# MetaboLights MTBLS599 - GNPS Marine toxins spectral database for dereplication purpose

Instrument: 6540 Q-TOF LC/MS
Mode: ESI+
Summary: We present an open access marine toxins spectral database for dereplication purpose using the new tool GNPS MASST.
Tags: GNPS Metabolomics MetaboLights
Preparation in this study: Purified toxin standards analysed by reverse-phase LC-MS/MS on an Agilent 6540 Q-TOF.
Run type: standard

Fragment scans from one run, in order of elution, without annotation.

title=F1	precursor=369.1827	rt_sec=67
m/z | RA
62.9284 | 100
64.9262 | 38
64.9760 | 5
65.0373 | 5
67.0530 | 11
75.0432 | 4
77.0380 | 17
79.0533 | 7
81.0687 | 6
84.9587 | 4
89.0593 | 4
91.0529 | 8
95.0837 | 3
105.0690 | 4
158.9626 | 27
164.1416 | 19
174.9373 | 6

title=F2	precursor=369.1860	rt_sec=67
m/z | RA
62.9283 | 100
64.9265 | 43
64.9766 | 9
65.0378 | 5
67.0530 | 9
69.0694 | 5
72.9363 | 4
73.0280 | 4
75.0440 | 4
77.0376 | 21
79.0536 | 12
81.0683 | 7
83.0486 | 4
85.0638 | 4
91.0536 | 9
93.0685 | 6
95.0839 | 5
123.0800 | 4
158.9625 | 31
164.1418 | 21
174.9379 | 8
177.1505 | 4

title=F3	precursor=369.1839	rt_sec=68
m/z | RA
62.9285 | 100
64.9267 | 41
64.9759 | 5
65.0379 | 7
67.0532 | 11
69.0694 | 4
72.9369 | 5
75.0428 | 4
77.0378 | 21
79.0530 | 9
81.0687 | 8
89.0591 | 4
91.0536 | 9
97.0648 | 4
109.0644 | 3
109.1003 | 4
123.0790 | 5
158.9627 | 28
164.1418 | 19
174.9350 | 6
177.1499 | 3
190.9106 | 4

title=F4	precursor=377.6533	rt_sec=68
m/z | RA
62.9227 | 100
64.9207 | 42
64.9706 | 6
65.0320 | 4
67.0476 | 8
72.9295 | 4
73.0209 | 5
77.0305 | 15
79.0462 | 11
81.0608 | 4
84.9518 | 4
89.0502 | 4
91.0453 | 11
93.0612 | 5
95.0762 | 3
105.0588 | 4
107.0384 | 3
123.0690 | 4
158.9488 | 26
164.1275 | 19
174.9212 | 5
190.8926 | 4

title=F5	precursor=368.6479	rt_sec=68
m/z | RA
62.9224 | 100
64.9201 | 43
64.9704 | 4
65.0317 | 8
67.0469 | 14
69.0625 | 8
71.0412 | 5
72.9295 | 6
73.0202 | 5
77.0304 | 18
79.0460 | 13
81.0604 | 7
89.0493 | 5
91.0436 | 10
93.0599 | 5
95.0753 | 5
119.0734 | 4
123.0675 | 5
158.9478 | 39
164.1255 | 24
174.9197 | 6
190.8923 | 6

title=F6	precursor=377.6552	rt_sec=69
m/z | RA
62.9230 | 100
64.9208 | 45
64.9712 | 6
65.0325 | 8
67.0477 | 8
69.0632 | 5
72.9297 | 4
77.0316 | 16
79.0463 | 11
81.0617 | 5
91.0462 | 10
93.0608 | 8
95.0755 | 4
97.0556 | 3
105.0589 | 4
109.0538 | 3
119.0737 | 4
123.0684 | 3
158.9492 | 26
164.1288 | 20
174.9208 | 6
190.8943 | 5

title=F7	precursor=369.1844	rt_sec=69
m/z | RA
62.9283 | 100
64.9266 | 43
64.9778 | 4
65.0387 | 5
67.0536 | 10
69.0698 | 5
71.9285 | 3
72.9359 | 5
77.0377 | 16
79.0533 | 6
81.0688 | 8
91.0536 | 12
93.0686 | 6
95.0470 | 3
95.0843 | 4
107.0840 | 4
109.0644 | 4
119.0848 | 4
158.9631 | 31
164.1421 | 21
174.9370 | 5
190.9114 | 4

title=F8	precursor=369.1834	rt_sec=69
m/z | RA
62.9285 | 100
64.9267 | 44
64.9765 | 5
65.0384 | 8
67.0542 | 10
69.0698 | 7
71.0479 | 5
77.0379 | 20
79.0530 | 11
81.0690 | 6
89.0593 | 5
91.0532 | 10
93.0687 | 5
97.0642 | 7
105.0671 | 5
107.0477 | 5
107.0838 | 4
158.9628 | 36
164.1425 | 23
174.9374 | 7
177.1504 | 4
190.9097 | 5

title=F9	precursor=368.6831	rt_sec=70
m/z | RA
62.9285 | 100
64.9265 | 35
64.9766 | 4
65.0374 | 6
67.0535 | 10
69.0686 | 4
77.0382 | 15
79.0539 | 10
81.0693 | 5
89.0588 | 4
91.0530 | 7
93.0685 | 4
95.0838 | 3
105.0682 | 4
107.0472 | 4
123.0801 | 4
158.9625 | 26
164.1418 | 21
165.1451 | 4
174.9366 | 4
190.9121 | 5

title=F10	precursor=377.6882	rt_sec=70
m/z | RA
62.9285 | 100
64.9264 | 39
64.9770 | 5
65.0383 | 8
67.0534 | 14
69.0685 | 4
71.0499 | 4
73.0285 | 4
75.0430 | 5
77.0378 | 15
79.0528 | 7
81.0693 | 5
89.0589 | 5
91.0541 | 10
105.0680 | 4
107.0832 | 4
158.9631 | 32
164.1425 | 19
174.9372 | 5
190.9098 | 5

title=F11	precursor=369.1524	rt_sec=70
m/z | RA
62.9226 | 100
64.9206 | 38
64.9700 | 4
65.0319 | 7
67.0473 | 11
69.0258 | 3
69.0632 | 4
71.0416 | 5
77.0311 | 13
79.0456 | 8
81.0612 | 7
84.9512 | 3
87.0355 | 4
89.0499 | 3
91.0447 | 9
97.0539 | 5
105.0596 | 4
107.0756 | 4
158.9475 | 24
164.1284 | 23
174.9212 | 6
190.8927 | 6

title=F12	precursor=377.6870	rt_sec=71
m/z | RA
62.9284 | 100
64.9267 | 45
64.9766 | 5
65.0368 | 4
67.0532 | 7
69.0686 | 5
72.9372 | 4
73.0275 | 4
77.0378 | 17
79.0534 | 12
81.0691 | 6
83.0847 | 3
91.0531 | 10
95.0845 | 5
105.0686 | 3
107.0481 | 3
107.0838 | 5
119.0835 | 3
158.9629 | 28
164.1420 | 22
174.9372 | 7
190.9117 | 5

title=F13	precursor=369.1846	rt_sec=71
m/z | RA
62.9285 | 100
64.9265 | 48
64.9763 | 6
65.0368 | 5
67.0538 | 9
69.0323 | 5
69.0694 | 5
73.0280 | 4
77.0379 | 23
79.0534 | 12
81.0696 | 8
91.0534 | 9
93.0681 | 3
95.0837 | 4
105.0688 | 3
107.0485 | 4
123.0797 | 5
158.9623 | 33
164.1425 | 24
165.1455 | 5
174.9370 | 10
190.9106 | 6

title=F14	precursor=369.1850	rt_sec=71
m/z | RA
62.9284 | 100
64.9266 | 42
64.9768 | 6
65.0375 | 7
67.0535 | 9
69.0681 | 4
72.9365 | 4
74.9339 | 4
77.0373 | 14
79.0535 | 7
81.0686 | 5
84.9583 | 3
87.0433 | 4
91.0534 | 12
93.0693 | 3
95.0841 | 3
105.0685 | 4
107.0482 | 5
158.9627 | 29
164.1420 | 19
174.9370 | 4
190.9103 | 3

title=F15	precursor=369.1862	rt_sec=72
m/z | RA
62.9283 | 100
64.9264 | 40
64.9764 | 6
65.0380 | 6
67.0534 | 13
67.9346 | 3
69.0686 | 4
72.9360 | 4
73.0270 | 5
77.0379 | 24
79.0542 | 11
81.0688 | 7
89.0593 | 5
91.0533 | 9
95.0854 | 6
105.0682 | 4
109.0632 | 3
123.0801 | 5
128.0601 | 3
158.9627 | 31
164.1428 | 21
174.9372 | 6

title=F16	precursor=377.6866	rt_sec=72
m/z | RA
62.9284 | 100
64.9266 | 45
64.9768 | 5
65.0379 | 8
67.0528 | 14
69.0697 | 6
77.0382 | 21
79.0538 | 9
81.0686 | 5
89.0586 | 4
91.0532 | 13
93.0680 | 6
105.0682 | 7
107.0476 | 4
107.0837 | 5
109.0633 | 4
123.0800 | 5
158.9630 | 38
164.1421 | 20
174.9379 | 7
190.9101 | 6

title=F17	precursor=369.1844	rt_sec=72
m/z | RA
62.9284 | 100
64.9265 | 37
64.9766 | 4
65.0377 | 3
67.0533 | 9
69.0688 | 5
70.0646 | 4
71.0490 | 3
72.9383 | 4
73.0276 | 4
77.0376 | 17
79.0531 | 11
81.0682 | 9
91.0536 | 7
95.0840 | 5
105.0683 | 5
109.0640 | 3
119.0843 | 3
158.9624 | 27
164.1415 | 23
174.9373 | 6
190.9109 | 5

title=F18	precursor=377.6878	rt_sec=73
m/z | RA
62.9283 | 100
64.9263 | 42
64.9767 | 4
65.0377 | 6
67.0532 | 11
69.0694 | 5
74.9309 | 4
77.0376 | 17
79.0542 | 10
81.0682 | 6
83.0843 | 3
89.0587 | 5
91.0531 | 8
93.0692 | 6
95.0837 | 4
97.0648 | 4
115.0522 | 3
158.9635 | 30
164.1422 | 23
174.9362 | 5
177.1495 | 4
190.9108 | 4

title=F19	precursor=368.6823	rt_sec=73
m/z | RA
62.9284 | 100
64.9266 | 49
64.9768 | 3
65.0376 | 8
67.0530 | 11
69.0697 | 7
72.9357 | 4
75.0426 | 4
77.0370 | 17
79.0542 | 10
81.0688 | 5
84.9592 | 4
91.0528 | 8
95.0846 | 4
103.0537 | 3
105.0699 | 6
119.0841 | 3
129.0701 | 3
158.9625 | 27
164.1417 | 22
174.9370 | 8
190.9100 | 4

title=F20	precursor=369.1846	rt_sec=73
m/z | RA
62.9283 | 100
64.9265 | 37
64.9766 | 5
65.0380 | 7
67.0537 | 9
69.0696 | 5
73.0278 | 6
77.0385 | 20
79.0536 | 11
81.0692 | 5
83.0484 | 3
87.0430 | 4
91.0529 | 10
95.0838 | 3
105.0681 | 4
123.0791 | 3
158.9630 | 31
164.1415 | 21
174.9369 | 5
190.9105 | 7
206.1891 | 3

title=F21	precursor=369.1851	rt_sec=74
m/z | RA
62.9284 | 100
64.9267 | 39
64.9770 | 9
65.0383 | 5
67.0540 | 7
67.9346 | 4
71.0489 | 4
77.0377 | 15
79.0543 | 10
81.0701 | 7
91.0536 | 10
107.0480 | 3
123.0790 | 4
158.9622 | 31
164.1414 | 26
165.1444 | 3
174.9365 | 8
190.9101 | 5

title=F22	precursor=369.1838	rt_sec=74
m/z | RA
62.9282 | 100
64.9265 | 38
64.9771 | 5
65.0384 | 4
67.0533 | 11
69.0683 | 7
71.0478 | 4
74.9326 | 4
77.0378 | 18
79.0533 | 8
81.0696 | 8
89.0578 | 4
91.0533 | 9
93.0696 | 5
105.0690 | 5
107.0479 | 6
123.0795 | 4
158.9625 | 30
164.1424 | 22
165.1443 | 5
174.9351 | 5
190.9113 | 6

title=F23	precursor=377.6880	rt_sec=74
m/z | RA
62.9284 | 100
64.9262 | 39
64.9768 | 4
65.0377 | 6
67.0536 | 10
73.0279 | 3
77.0377 | 22
79.0541 | 11
81.0687 | 5
89.0593 | 3
91.0537 | 14
95.0846 | 3
107.0478 | 5
158.9634 | 30
164.1429 | 19
174.9346 | 5

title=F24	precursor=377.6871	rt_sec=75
m/z | RA
62.9286 | 100
64.9266 | 43
64.9770 | 5
65.0378 | 7
67.0535 | 10
69.0693 | 4
72.9355 | 6
73.0286 | 4
74.9316 | 4
77.0382 | 21
79.0529 | 10
81.0693 | 5
84.9595 | 6
89.0588 | 4
91.0534 | 12
93.0693 | 5
105.0686 | 4
107.0483 | 4
119.0842 | 4
158.9626 | 39
164.1419 | 20
174.9367 | 8

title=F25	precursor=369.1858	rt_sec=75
m/z | RA
62.9285 | 100
64.9265 | 44
64.9763 | 4
65.0380 | 6
67.0535 | 10
69.0691 | 8
72.9358 | 7
73.0635 | 4
77.0381 | 14
79.0535 | 11
87.0429 | 6
91.0531 | 13
93.0690 | 4
95.0839 | 4
105.0692 | 5
107.0470 | 4
107.0835 | 5
117.0684 | 4
123.0789 | 5
158.9622 | 32
164.1418 | 24
190.9116 | 5

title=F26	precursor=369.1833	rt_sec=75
m/z | RA
62.9284 | 100
64.9262 | 48
64.9765 | 6
65.0379 | 10
67.0532 | 11
69.0692 | 6
70.0639 | 4
77.0382 | 23
79.0545 | 12
81.0689 | 7
89.0598 | 5
91.0527 | 8
93.0680 | 9
95.0842 | 7
97.0629 | 4
107.0487 | 6
115.0532 | 5
123.0782 | 4
158.9630 | 36
164.1417 | 21
174.9360 | 5
190.9101 | 6

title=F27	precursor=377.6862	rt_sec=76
m/z | RA
62.9283 | 100
64.9266 | 35
64.9760 | 6
65.0378 | 6
67.0535 | 6
69.0333 | 4
69.0688 | 5
72.9372 | 4
77.0376 | 16
79.0535 | 8
81.0690 | 5
91.0537 | 6
93.0682 | 5
95.0856 | 3
97.0626 | 3
105.0692 | 4
106.0644 | 4
107.0477 | 4
158.9634 | 33
164.1423 | 24
174.9359 | 5
190.9112 | 4

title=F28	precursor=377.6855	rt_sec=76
m/z | RA
62.9285 | 100
64.9268 | 38
64.9767 | 4
65.0382 | 4
67.0537 | 12
69.0705 | 4
70.0645 | 4
73.0267 | 4
77.0380 | 13
79.0535 | 8
81.0688 | 7
91.0533 | 9
93.0687 | 5
95.0840 | 5
97.0641 | 3
107.0481 | 4
109.0634 | 4
123.0788 | 4
158.9630 | 29
164.1417 | 17
165.1452 | 5
174.9364 | 4

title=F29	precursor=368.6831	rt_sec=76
m/z | RA
62.9284 | 100
64.9266 | 40
64.9763 | 6
65.0381 | 5
67.0533 | 6
73.0641 | 3
74.9306 | 3
77.0376 | 12
79.0536 | 7
81.0685 | 4
91.0539 | 9
93.0685 | 4
95.0843 | 4
105.0676 | 5
115.0534 | 4
158.9628 | 30
164.1419 | 25
190.9101 | 7

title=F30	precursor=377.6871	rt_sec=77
m/z | RA
62.9282 | 100
64.9266 | 43
64.9774 | 5
65.0373 | 9
67.0531 | 9
69.0337 | 3
70.0636 | 4
73.0274 | 4
74.9314 | 5
77.0380 | 22
79.0532 | 16
91.0540 | 12
93.0693 | 7
95.0842 | 5
109.0633 | 4
115.0522 | 3
123.0781 | 5
158.9626 | 26
164.1420 | 22
174.9361 | 5
190.9103 | 5

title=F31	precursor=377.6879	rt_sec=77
m/z | RA
62.9282 | 100
64.9265 | 41
64.9763 | 4
65.0385 | 6
67.0529 | 10
69.0697 | 3
71.0489 | 3
77.0382 | 15
79.0535 | 9
80.9481 | 4
81.0693 | 7
91.0534 | 8
93.0691 | 5
95.0845 | 4
105.0673 | 4
107.0485 | 5
115.0527 | 3
123.0790 | 4
158.9631 | 33
164.1421 | 22
174.9374 | 6
190.9110 | 4

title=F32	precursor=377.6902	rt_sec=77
m/z | RA
62.9284 | 100
64.9265 | 45
64.9775 | 6
65.0380 | 6
67.0535 | 10
69.0686 | 5
72.9369 | 5
73.0271 | 6
77.0377 | 17
79.0538 | 8
81.0688 | 6
84.0796 | 3
89.0588 | 4
91.0531 | 14
93.0689 | 4
97.0636 | 4
109.0648 | 4
158.9632 | 31
164.1417 | 23
165.1460 | 4
174.9367 | 8
190.9098 | 5

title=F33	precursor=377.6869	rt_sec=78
m/z | RA
62.9284 | 100
64.9264 | 39
64.9769 | 6
65.0381 | 6
67.0534 | 14
68.0480 | 3
69.0688 | 5
73.0278 | 4
77.0378 | 14
79.0534 | 11
81.0690 | 5
91.0531 | 10
93.0688 | 5
95.0835 | 5
97.0639 | 4
105.0689 | 5
119.0832 | 4
123.0782 | 4
158.9631 | 35
164.1431 | 24
174.9353 | 4
190.9097 | 4

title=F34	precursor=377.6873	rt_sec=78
m/z | RA
62.9283 | 100
64.9262 | 32
64.9777 | 6
65.0381 | 5
67.0537 | 8
73.0279 | 3
75.0430 | 3
77.0376 | 18
79.0540 | 14
81.0688 | 5
87.0458 | 3
91.0537 | 13
93.0684 | 7
95.0840 | 4
105.0690 | 6
107.0483 | 4
109.0632 | 3
123.0800 | 4
158.9634 | 26
164.1415 | 11
174.9357 | 7
190.9101 | 5

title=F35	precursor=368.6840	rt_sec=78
m/z | RA
62.9284 | 100
64.9265 | 40
64.9768 | 7
65.0373 | 7
67.0531 | 13
69.0328 | 3
69.0689 | 5
73.0271 | 6
77.0379 | 18
79.0533 | 12
81.0688 | 5
84.0807 | 4
91.0530 | 14
93.0694 | 6
95.0848 | 3
107.0484 | 4
107.0850 | 5
109.0648 | 6
158.9625 | 32
164.1421 | 21
174.9350 | 5
190.9115 | 6

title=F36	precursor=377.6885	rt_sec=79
m/z | RA
62.9283 | 100
64.9264 | 42
64.9767 | 6
65.0381 | 6
67.0535 | 15
69.0696 | 7
70.0637 | 4
73.0273 | 4
77.0381 | 22
79.0537 | 15
81.0679 | 8
87.0430 | 4
91.0535 | 11
93.0691 | 6
95.0863 | 5
105.0679 | 4
107.0483 | 5
123.0793 | 4
158.9629 | 33
164.1420 | 16
174.9373 | 5
190.9095 | 5

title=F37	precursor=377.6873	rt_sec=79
m/z | RA
62.9285 | 100
64.9263 | 50
64.9764 | 7
65.0380 | 10
67.0539 | 17
69.0692 | 8
77.0381 | 20
79.0535 | 10
81.0688 | 9
83.0853 | 4
91.0533 | 13
93.0693 | 7
95.0846 | 6
105.0682 | 5
107.0483 | 5
109.1017 | 4
123.0788 | 4
158.9624 | 28
164.1422 | 21
165.1454 | 5
174.9366 | 6
190.9097 | 6

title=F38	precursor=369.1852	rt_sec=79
m/z | RA
62.9286 | 100
64.9264 | 33
64.9773 | 5
65.0379 | 6
67.0532 | 15
69.0328 | 4
72.9364 | 4
77.0382 | 20
79.0533 | 13
81.0687 | 7
91.0534 | 17
93.0685 | 8
95.0845 | 5
105.0699 | 5
109.0999 | 4
111.0772 | 4
123.0796 | 5
154.1204 | 4
158.9630 | 32
164.1424 | 25
174.9364 | 10
190.9101 | 5

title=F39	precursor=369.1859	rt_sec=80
m/z | RA
62.9284 | 100
64.9267 | 38
64.9769 | 5
65.0383 | 7
67.0541 | 16
69.0689 | 6
72.9361 | 3
77.0377 | 18
79.0533 | 12
81.0688 | 7
91.0531 | 12
93.0693 | 4
95.0844 | 6
97.1002 | 3
107.0479 | 3
109.0999 | 4
119.0842 | 4
158.9630 | 28
164.1418 | 17
165.1444 | 3
174.9369 | 6

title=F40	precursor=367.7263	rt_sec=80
m/z | RA
60.0725 | 3
62.9224 | 100
64.9202 | 37
64.9699 | 6
65.0320 | 7
67.0467 | 14
69.0266 | 3
69.0624 | 6
77.0303 | 16
79.0458 | 5
80.0428 | 3
81.0618 | 6
83.0763 | 4
91.0441 | 13
93.0606 | 9
95.0757 | 5
105.0585 | 4
109.0907 | 3
158.9482 | 26
164.1266 | 17
174.9207 | 9
190.8930 | 4

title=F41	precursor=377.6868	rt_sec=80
m/z | RA
62.9282 | 100
64.9266 | 45
64.9760 | 5
65.0376 | 6
67.0529 | 16
69.0680 | 7
72.9355 | 4
73.0272 | 4
77.0378 | 14
79.0537 | 9
81.0690 | 5
87.0429 | 4
91.0529 | 12
93.0688 | 6
97.0635 | 4
105.0691 | 4
109.0998 | 5
115.0524 | 4
154.1233 | 4
158.9632 | 28
164.1421 | 17
174.9368 | 4

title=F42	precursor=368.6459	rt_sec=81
m/z | RA
62.9220 | 100
64.9195 | 41
64.9697 | 5
65.0309 | 8
67.0468 | 19
69.0615 | 9
70.0581 | 5
71.0415 | 4
77.0299 | 14
79.0460 | 10
81.0616 | 6
89.0512 | 7
91.0443 | 16
93.0602 | 8
95.0747 | 4
109.0900 | 5
123.0671 | 4
154.1053 | 4
158.9467 | 31
164.1258 | 22
174.9183 | 5
190.8900 | 6

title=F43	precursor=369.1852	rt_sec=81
m/z | RA
62.9283 | 100
64.9265 | 45
64.9764 | 4
65.0376 | 10
67.0531 | 16
69.0692 | 9
74.9315 | 6
77.0380 | 19
79.0539 | 12
81.0681 | 8
83.0852 | 6
91.0530 | 13
93.0686 | 8
95.0846 | 7
97.0628 | 4
109.0991 | 4
123.0792 | 6
158.9621 | 28
164.1419 | 20
165.1443 | 4
174.9373 | 6
190.9114 | 4

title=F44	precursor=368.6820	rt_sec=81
m/z | RA
62.9285 | 100
64.9265 | 45
64.9762 | 5
65.0380 | 7
67.0539 | 10
69.0689 | 6
70.0656 | 4
73.0272 | 4
77.0379 | 17
79.0534 | 10
81.0695 | 10
89.0593 | 5
91.0534 | 14
93.0691 | 7
95.0464 | 4
95.0845 | 6
105.0673 | 5
107.0489 | 7
158.9630 | 39
164.1417 | 19
174.9364 | 6
190.9099 | 5

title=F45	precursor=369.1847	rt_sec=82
m/z | RA
62.9282 | 100
64.9264 | 39
64.9766 | 7
65.0379 | 9
67.0538 | 11
69.0692 | 6
72.9366 | 4
73.0269 | 4
77.0380 | 13
79.0538 | 13
81.0693 | 10
91.0536 | 15
93.0685 | 6
95.0853 | 5
105.0701 | 4
109.0991 | 4
113.0591 | 4
115.0537 | 4
158.9629 | 34
164.1423 | 19
174.9369 | 5
190.9102 | 6

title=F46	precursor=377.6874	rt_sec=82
m/z | RA
62.9285 | 100
64.9265 | 46
64.9767 | 6
65.0375 | 7
67.0536 | 11
70.0639 | 4
74.9318 | 3
77.0379 | 25
79.0539 | 9
81.0687 | 6
89.0588 | 5
91.0534 | 18
93.0687 | 5
95.0838 | 4
105.0696 | 4
115.0529 | 4
123.0780 | 4
158.9630 | 34
164.1419 | 19
174.9367 | 8
190.9109 | 6

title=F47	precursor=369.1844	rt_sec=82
m/z | RA
62.9284 | 100
64.9264 | 41
64.9771 | 4
65.0378 | 8
67.0533 | 13
69.0686 | 6
71.0487 | 6
73.0282 | 4
77.0376 | 16
79.0534 | 9
81.0685 | 8
91.0536 | 10
95.0848 | 7
105.0687 | 6
107.0488 | 3
107.0837 | 4
123.0777 | 4
158.9625 | 31
164.1422 | 22
165.1458 | 4
174.9366 | 6
190.9101 | 5

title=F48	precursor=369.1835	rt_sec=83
m/z | RA
62.9285 | 100
64.9266 | 39
64.9767 | 4
65.0385 | 3
67.0532 | 12
69.0329 | 4
69.0692 | 4
72.9364 | 5
77.0387 | 13
79.0522 | 10
81.0691 | 8
91.0533 | 13
95.0842 | 7
105.0666 | 5
107.0472 | 3
109.0633 | 4
115.0523 | 4
123.0783 | 3
158.9632 | 30
164.1422 | 13
174.9359 | 5
190.9111 | 5

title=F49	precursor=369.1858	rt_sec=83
m/z | RA
62.9283 | 100
64.9264 | 46
64.9764 | 3
65.0374 | 4
67.0541 | 6
69.0700 | 5
70.0635 | 4
77.0376 | 15
79.0542 | 15
81.0690 | 4
91.0524 | 11
93.0695 | 5
105.0685 | 5
158.9627 | 29
164.1410 | 18
190.9108 | 3

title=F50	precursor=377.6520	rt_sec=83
m/z | RA
62.9224 | 100
64.9201 | 51
64.9697 | 5
65.0321 | 8
67.0467 | 10
69.0624 | 5
73.0203 | 5
77.0310 | 17
79.0465 | 11
81.0606 | 7
91.0441 | 11
93.0606 | 7
97.0546 | 4
105.0596 | 5
107.0390 | 5
107.0738 | 4
109.0523 | 5
158.9483 | 35
164.1263 | 21
165.1305 | 5
174.9204 | 7
190.8924 | 7

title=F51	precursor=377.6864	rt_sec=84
m/z | RA
62.9285 | 100
64.9262 | 51
64.9772 | 6
65.0378 | 5
67.0534 | 8
69.0689 | 5
77.0378 | 15
79.0531 | 12
81.0690 | 7
84.9590 | 6
89.0575 | 4
91.0535 | 10
93.0696 | 6
97.0642 | 6
105.0686 | 4
107.0484 | 7
109.0655 | 6
123.0797 | 4
158.9622 | 31
164.1420 | 17
174.9384 | 5
190.9114 | 7

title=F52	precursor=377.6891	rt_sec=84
m/z | RA
62.9285 | 100
64.9265 | 43
64.9764 | 5
65.0381 | 8
67.0541 | 9
72.9366 | 5
77.0374 | 19
79.0536 | 10
81.0689 | 6
84.9584 | 3
87.0427 | 5
91.0537 | 9
93.0693 | 6
95.0481 | 3
105.0692 | 5
107.0465 | 4
107.0860 | 3
123.0796 | 3
158.9632 | 36
164.1420 | 20
174.9364 | 7
190.9100 | 5

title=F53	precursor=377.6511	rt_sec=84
m/z | RA
62.9223 | 100
64.9202 | 38
65.0307 | 5
67.0466 | 8
69.0616 | 5
70.0577 | 4
72.9294 | 5
73.0205 | 4
77.0302 | 14
78.0359 | 4
79.0463 | 12
81.0612 | 8
91.0442 | 12
95.0758 | 5
107.0379 | 5
109.0550 | 4
115.0411 | 4
123.0667 | 4
158.9472 | 33
164.1271 | 17
174.9180 | 5
190.8924 | 5

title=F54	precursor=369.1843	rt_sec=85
m/z | RA
62.9284 | 100
64.9266 | 37
64.9765 | 4
65.0384 | 6
67.0533 | 10
69.0690 | 4
70.0648 | 4
77.0387 | 13
79.0531 | 9
87.0431 | 4
89.0588 | 4
91.0536 | 11
93.0690 | 5
95.0842 | 4
105.0684 | 5
107.0842 | 5
123.0789 | 3
158.9625 | 34
164.1423 | 14
174.9380 | 8
190.9088 | 4

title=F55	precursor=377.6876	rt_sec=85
m/z | RA
62.9283 | 100
64.9263 | 49
64.9770 | 8
65.0370 | 7
67.0529 | 9
69.0696 | 4
77.0378 | 25
79.0533 | 11
80.0508 | 4
81.0688 | 7
89.0585 | 6
91.0529 | 11
93.0692 | 5
95.0837 | 5
105.0693 | 6
115.0538 | 4
123.0789 | 4
158.9621 | 28
164.1421 | 26
165.1485 | 4
174.9364 | 6
190.9102 | 6

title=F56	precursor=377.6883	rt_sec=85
m/z | RA
62.9283 | 100
64.9263 | 47
64.9753 | 4
65.0371 | 10
67.0537 | 10
71.0485 | 4
75.0433 | 4
77.0379 | 24
79.0532 | 9
81.0690 | 7
91.0528 | 6
95.0858 | 4
103.0535 | 3
105.0690 | 7
107.0464 | 4
108.0814 | 4
123.0788 | 4
158.9629 | 35
164.1415 | 21
165.1455 | 6
174.9364 | 5
190.9110 | 4

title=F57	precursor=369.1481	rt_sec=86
m/z | RA
62.9223 | 100
64.9205 | 43
64.9707 | 5
65.0309 | 8
67.0466 | 9
72.9299 | 4
73.0213 | 5
77.0299 | 20
79.0454 | 8
81.0621 | 5
89.0501 | 7
91.0439 | 8
93.0443 | 4
93.0596 | 5
95.0756 | 5
97.0545 | 6
105.0590 | 4
123.0675 | 4
158.9474 | 37
164.1257 | 18
174.9200 | 6
190.8921 | 6

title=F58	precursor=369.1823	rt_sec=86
m/z | RA
62.9282 | 100
64.9265 | 46
64.9766 | 7
65.0378 | 8
67.0536 | 10
69.0695 | 4
71.0486 | 4
72.9364 | 3
77.0380 | 22
79.0540 | 10
81.0691 | 7
84.9595 | 4
87.0425 | 3
89.0583 | 5
91.0535 | 11
93.0671 | 3
105.0693 | 4
107.0476 | 3
158.9633 | 27
164.1421 | 20
174.9351 | 6
190.9092 | 5

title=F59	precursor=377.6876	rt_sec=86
m/z | RA
62.9284 | 100
64.9263 | 50
64.9762 | 5
65.0378 | 8
67.0533 | 9
69.0691 | 5
77.0380 | 28
79.0535 | 13
80.0515 | 4
81.0687 | 8
89.0587 | 4
91.0535 | 7
93.0682 | 6
95.0853 | 5
103.0530 | 5
105.0688 | 4
107.0474 | 4
158.9630 | 30
164.1421 | 17
165.1438 | 4
174.9365 | 8
190.9115 | 4

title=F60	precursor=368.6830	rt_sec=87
m/z | RA
62.9284 | 100
64.9265 | 39
64.9763 | 4
65.0379 | 11
67.0534 | 11
69.0694 | 5
72.9367 | 4
73.0282 | 4
77.0380 | 21
79.0529 | 10
81.0686 | 6
89.0585 | 4
91.0535 | 9
93.0686 | 5
95.0840 | 4
105.0695 | 4
107.0853 | 3
109.0656 | 5
158.9627 | 31
164.1415 | 16
174.9358 | 6
190.9108 | 5

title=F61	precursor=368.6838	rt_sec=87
m/z | RA
62.9284 | 100
64.9264 | 44
64.9757 | 4
65.0375 | 6
67.0533 | 10
69.0696 | 4
77.0370 | 16
79.0530 | 12
81.0696 | 5
84.9589 | 4
91.0534 | 6
93.0666 | 4
95.0844 | 3
97.0636 | 4
105.0687 | 4
107.0821 | 3
115.0517 | 5
158.9632 | 34
164.1418 | 25
174.9371 | 6
190.9105 | 6

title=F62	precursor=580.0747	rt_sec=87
m/z | RA
62.9283 | 100
64.9267 | 39
64.9766 | 7
65.0379 | 7
67.0532 | 12
71.0485 | 5
72.9358 | 7
73.0283 | 5
77.0381 | 19
79.0536 | 5
81.0697 | 7
91.0530 | 8
93.0688 | 4
95.0846 | 5
105.0685 | 5
123.0792 | 4
158.9621 | 24
164.1421 | 16
174.9359 | 7
190.9093 | 5
426.2936 | 4
444.3079 | 4

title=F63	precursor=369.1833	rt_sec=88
m/z | RA
62.9285 | 100
64.9266 | 35
64.9773 | 5
65.0379 | 6
67.0538 | 8
69.0687 | 6
70.0648 | 3
73.0281 | 6
77.0375 | 16
79.0532 | 11
80.0487 | 4
81.0695 | 9
91.0520 | 7
93.0694 | 5
95.0838 | 4
107.0476 | 4
123.0789 | 5
158.9634 | 30
164.1425 | 16
165.1453 | 3
174.9369 | 7
190.9106 | 4
